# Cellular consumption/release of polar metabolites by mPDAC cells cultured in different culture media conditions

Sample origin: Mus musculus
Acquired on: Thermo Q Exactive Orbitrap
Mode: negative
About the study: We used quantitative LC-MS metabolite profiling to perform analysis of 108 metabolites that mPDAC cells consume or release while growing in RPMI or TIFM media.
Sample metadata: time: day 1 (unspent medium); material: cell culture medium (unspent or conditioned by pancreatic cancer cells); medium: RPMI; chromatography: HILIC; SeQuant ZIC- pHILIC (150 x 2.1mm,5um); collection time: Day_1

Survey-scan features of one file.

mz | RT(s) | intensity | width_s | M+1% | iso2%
326.030 | 651 | 1.9e4 | 16 | - | -
335.904 | 651 | 1.9e4 | 23 | - | -
117.020 | 653 | 2.1e5 | 16 | - | -
180.062 | 653 | 1.7e5 | 16 | - | -
142.918 | 653 | 4.3e4 | 25 | - | -
184.969 | 653 | 4.0e4 | 29 | - | -
403.992 | 653 | 2.6e4 | 8 | - | -
212.930 | 653 | 2.4e4 | 17 | - | -
123.990 | 653 | 2.3e4 | 42 | - | -
294.906 | 653 | 2.2e4 | 20 | - | -
206.951 | 653 | 2.2e4 | 19 | - | -
305.013 | 653 | 2.0e4 | 17 | - | -
85.186 | 653 | 1.9e4 | 22 | - | -
166.959 | 654 | 6.7e4 | 25 | - | -
326.014 | 654 | 5.4e4 | 11 | - | -
320.013 | 654 | 4.0e4 | 17 | - | -
215.034 | 654 | 3.0e4 | 16 | - | -
319.029 | 654 | 2.9e4 | 12 | - | -
354.028 | 654 | 2.8e4 | 11 | - | -
145.985 | 654 | 1.9e4 | 7 | - | -
188.417 | 654 | 1.8e4 | 29 | - | -
116.929 | 655 | 1.5e5 | 23 | - | -
292.893 | 655 | 8.9e4 | 18 | - | -
188.941 | 655 | 7.5e4 | 23 | - | -
155.948 | 655 | 5.6e4 | 19 | - | -
228.934 | 655 | 4.4e4 | 17 | - | -
370.871 | 655 | 4.4e4 | 19 | - | -
300.978 | 655 | 3.1e4 | 19 | - | -
341.111 | 655 | 2.7e4 | 23 | - | -
160.083 | 655 | 2.3e4 | 18 | - | -
281.110 | 655 | 2.0e4 | 13 | - | -
271.089 | 655 | 2.0e4 | 12 | - | -
201.115 | 655 | 1.9e4 | 18 | - | -
313.933 | 656 | 1.6e5 | 18 | - | -
288.911 | 656 | 1.0e5 | 17 | - | -
122.968 | 656 | 6.7e4 | 25 | - | -
336.901 | 656 | 6.3e4 | 28 | - | -
154.063 | 656 | 6.2e4 | 23 | - | -
237.952 | 656 | 5.0e4 | 19 | - | -
332.862 | 656 | 4.1e4 | 19 | - | -
156.945 | 656 | 4.0e4 | 19 | - | -
330.864 | 656 | 3.8e4 | 24 | - | -
289.911 | 656 | 3.3e4 | 8 | - | -
177.042 | 656 | 2.5e4 | 26 | - | -
293.893 | 656 | 2.5e4 | 14 | - | -
130.958 | 656 | 2.1e4 | 17 | - | -
286.914 | 657 | 2.0e5 | 18 | - | -
233.926 | 657 | 1.5e5 | 19 | 14 | -
234.923 | 657 | 1.0e5 | 17 | - | -
132.924 | 657 | 6.9e4 | 41 | - | -
162.961 | 657 | 4.3e4 | 22 | - | -
134.866 | 657 | 3.3e4 | 12 | - | -
320.898 | 657 | 3.2e4 | 19 | - | -
136.937 | 657 | 3.0e4 | 17 | - | -
117.930 | 657 | 2.1e4 | 19 | - | -
163.989 | 657 | 2.0e4 | 34 | - | -
252.886 | 659 | 1.7e5 | 28 | - | -
236.955 | 659 | 7.1e4 | 18 | - | -
364.892 | 659 | 3.3e4 | 13 | - | -
134.974 | 659 | 3.1e4 | 13 | - | -
366.889 | 659 | 2.5e4 | 11 | - | -
406.905 | 659 | 2.4e4 | 20 | - | -
268.903 | 659 | 2.4e4 | 17 | - | -
185.078 | 659 | 2.1e4 | 10 | - | -
137.025 | 659 | 1.9e4 | 17 | - | -
104.055 | 659 | 1.8e4 | 16 | - | -
178.052 | 660 | 1.3e5 | 12 | - | -
298.096 | 660 | 5.5e4 | 12 | - | -
135.031 | 660 | 3.4e4 | 28 | - | -
160.951 | 660 | 2.2e4 | 31 | - | -
272.885 | 661 | 9.2e4 | 41 | - | -
258.923 | 661 | 6.4e4 | 30 | - | -
172.952 | 661 | 5.2e4 | 13 | - | -
140.920 | 661 | 4.6e4 | 34 | - | -
78.919 | 661 | 4.3e4 | 29 | - | -
638.194 | 661 | 3.2e4 | 13 | - | -
209.936 | 662 | 9.9e4 | 18 | - | -
276.934 | 662 | 7.6e4 | 31 | - | -
263.146 | 662 | 5.1e4 | 12 | - | -
80.917 | 662 | 4.7e4 | 24 | - | -
366.966 | 662 | 4.6e4 | 10 | - | -
211.933 | 662 | 4.1e4 | 17 | - | -
287.914 | 662 | 3.9e4 | 17 | - | -
196.905 | 662 | 3.3e4 | 30 | - | -
314.933 | 662 | 3.2e4 | 16 | - | -
501.025 | 662 | 2.9e4 | 8 | - | -
157.125 | 662 | 2.7e4 | 46 | - | -
523.007 | 662 | 2.5e4 | 7 | - | -
544.989 | 662 | 2.5e4 | 6 | - | -
269.121 | 662 | 2.3e4 | 10 | - | -
262.996 | 662 | 2.3e4 | 8 | - | -
269.015 | 662 | 2.2e4 | 7 | - | -
172.937 | 662 | 2.0e4 | 11 | - | -
277.933 | 662 | 2.0e4 | 7 | - | -
257.926 | 662 | 2.0e4 | 24 | - | -
198.956 | 663 | 1.9e5 | 77 | - | -
120.013 | 663 | 1.6e5 | 17 | - | -
286.164 | 663 | 7.7e4 | 11 | - | -
300.993 | 663 | 7.3e4 | 11 | - | -
490.962 | 663 | 4.0e4 | 11 | - | -
